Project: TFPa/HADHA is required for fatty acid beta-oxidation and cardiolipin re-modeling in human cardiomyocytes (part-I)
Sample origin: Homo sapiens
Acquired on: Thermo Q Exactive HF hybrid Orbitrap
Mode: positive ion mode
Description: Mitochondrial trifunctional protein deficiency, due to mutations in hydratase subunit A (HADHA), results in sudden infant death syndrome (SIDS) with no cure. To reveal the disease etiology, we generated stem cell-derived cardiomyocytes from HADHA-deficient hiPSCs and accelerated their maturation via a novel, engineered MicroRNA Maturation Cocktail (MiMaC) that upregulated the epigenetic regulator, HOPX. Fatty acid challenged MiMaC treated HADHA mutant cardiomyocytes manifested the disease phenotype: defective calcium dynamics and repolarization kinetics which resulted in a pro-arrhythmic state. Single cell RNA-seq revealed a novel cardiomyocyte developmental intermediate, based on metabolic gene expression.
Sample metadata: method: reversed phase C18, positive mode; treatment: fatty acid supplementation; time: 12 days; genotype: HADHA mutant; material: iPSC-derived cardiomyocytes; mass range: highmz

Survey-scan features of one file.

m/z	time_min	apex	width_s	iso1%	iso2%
1858.605	10.95	8.5e4	5	126	88
1826.577	10.97	2.2e5	5	126	-
1852.594	10.97	1.7e5	5	134	-
1948.651	10.97	1.4e5	8	135	93
1878.616	10.97	7.5e4	7	134	-
1860.591	10.97	5.6e4	2	-	-
1800.559	10.98	1.5e5	4	130	-
1774.537	11.00	5.2e4	4	125	-
1325.070	11.00	4.4e4	7	-	-
1573.430	11.02	1.3e5	4	123	109
1572.430	11.02	8.6e4	4	-	-
1976.675	11.02	6.3e4	4	-	-
1974.669	11.03	6.3e4	6	146	-
1324.067	11.03	4.8e4	6	-	-
1855.610	11.05	1.4e5	8	65	31
1880.622	11.05	8.6e4	8	104	62
1906.646	11.05	4.7e4	4	93	62
1829.597	11.05	2.3e5	3	80	49
1873.620	11.06	4.7e5	4	-	-
1768.552	11.06	2.4e5	1	144	-
1810.593	11.06	7.5e4	4	64	53
1784.576	11.06	6.2e4	3	-	-
1860.615	11.06	5.0e4	5	47	38
1274.049	11.07	6.4e4	4	83	40
1815.635	11.07	3.2e5	3	118	-
1789.618	11.07	3.1e5	3	130	-
1804.587	11.07	2.9e5	4	125	73
1841.649	11.07	1.9e5	3	121	-
1763.600	11.07	9.8e4	3	134	-
1782.579	11.07	8.5e4	4	83	-
1778.576	11.08	4.9e5	4	107	-
1695.540	11.08	1.4e5	4	-	-
1868.666	11.08	1.4e5	5	-	-
1750.543	11.08	1.2e5	5	132	-
1835.608	11.08	7.4e4	3	85	38
1756.565	11.08	5.0e4	3	59	-
1734.508	11.08	4.8e4	3	-	-
1886.478	11.09	5.5e4	6	-	-
1687.569	11.10	5.3e5	4	106	61
1692.523	11.10	4.8e5	4	124	66
1829.526	11.10	3.5e5	5	74	-
1801.615	11.10	2.8e5	6	22	-
1813.559	11.10	1.8e5	6	-	-
1761.532	11.10	1.5e5	5	82	-
1788.549	11.10	1.3e5	5	-	-
1839.567	11.10	1.2e5	5	-	-
1740.815	11.10	1.1e5	3	-	-
1770.850	11.10	8.5e4	5	136	-
1894.679	11.10	8.2e4	7	78	-
1744.828	11.10	7.8e4	5	124	78
1740.871	11.10	7.6e4	4	-	-
1833.525	11.10	7.3e4	2	-	-
1767.899	11.10	6.1e4	2	-	-
1796.865	11.10	4.5e4	3	-	-
1697.567	11.11	4.8e4	1	-	-
1735.513	11.11	6.8e4	4	-	-
1828.519	11.12	2.2e5	5	-	-
1803.501	11.12	1.8e5	3	-	-
1812.554	11.12	1.5e5	6	-	-
1765.893	11.12	7.1e4	4	127	-
1772.854	11.12	6.6e4	5	-	-
1792.917	11.12	6.2e4	4	-	-
1739.870	11.12	6.0e4	4	-	-
1820.662	11.13	5.7e5	4	-	-
1856.542	11.13	2.2e5	5	88	-
1787.547	11.13	1.8e5	6	-	-
1831.512	11.13	1.5e5	5	56	-
1760.530	11.13	1.2e5	5	-	-
1814.563	11.13	1.2e5	5	-	-
1840.570	11.13	8.0e4	5	-	-
1669.556	11.13	5.2e4	3	-	-
1946.443	11.13	4.6e4	4	-	-
1771.934	11.13	4.5e4	4	-	-
1884.561	11.13	5.3e4	3	-	-
1854.541	11.14	2.0e5	5	159	-
1723.587	11.14	1.8e5	5	35	-
1821.649	11.14	1.7e5	3	-	-
1695.572	11.14	1.6e5	2	116	55
1880.559	11.14	1.1e5	4	123	-
1797.809	11.14	1.0e5	5	-	-
1858.544	11.14	1.0e5	5	59	-
1838.563	11.14	9.5e4	6	-	-
1864.575	11.14	6.5e4	3	104	71
1670.554	11.14	6.5e4	3	-	-
1789.547	11.14	5.7e4	1	-	-
1843.661	11.14	4.7e5	5	119	79
1700.529	11.14	3.2e5	3	112	71
1869.677	11.14	1.4e5	13	-	-
1786.541	11.14	1.4e5	6	-	-
1674.511	11.14	1.1e5	3	110	77
1750.600	11.14	8.3e4	3	-	-
1797.872	11.14	6.9e4	5	-	-
1887.489	11.14	6.2e4	6	124	-
1275.051	11.14	4.8e4	3	-	-
1912.500	11.15	6.5e4	3	113	-
1853.641	11.15	4.5e4	5	-	-
1906.570	11.15	4.3e4	3	146	-
1726.545	11.16	4.5e5	4	124	79
1300.065	11.16	6.5e4	4	-	-
1752.560	11.17	4.4e5	9	118	-
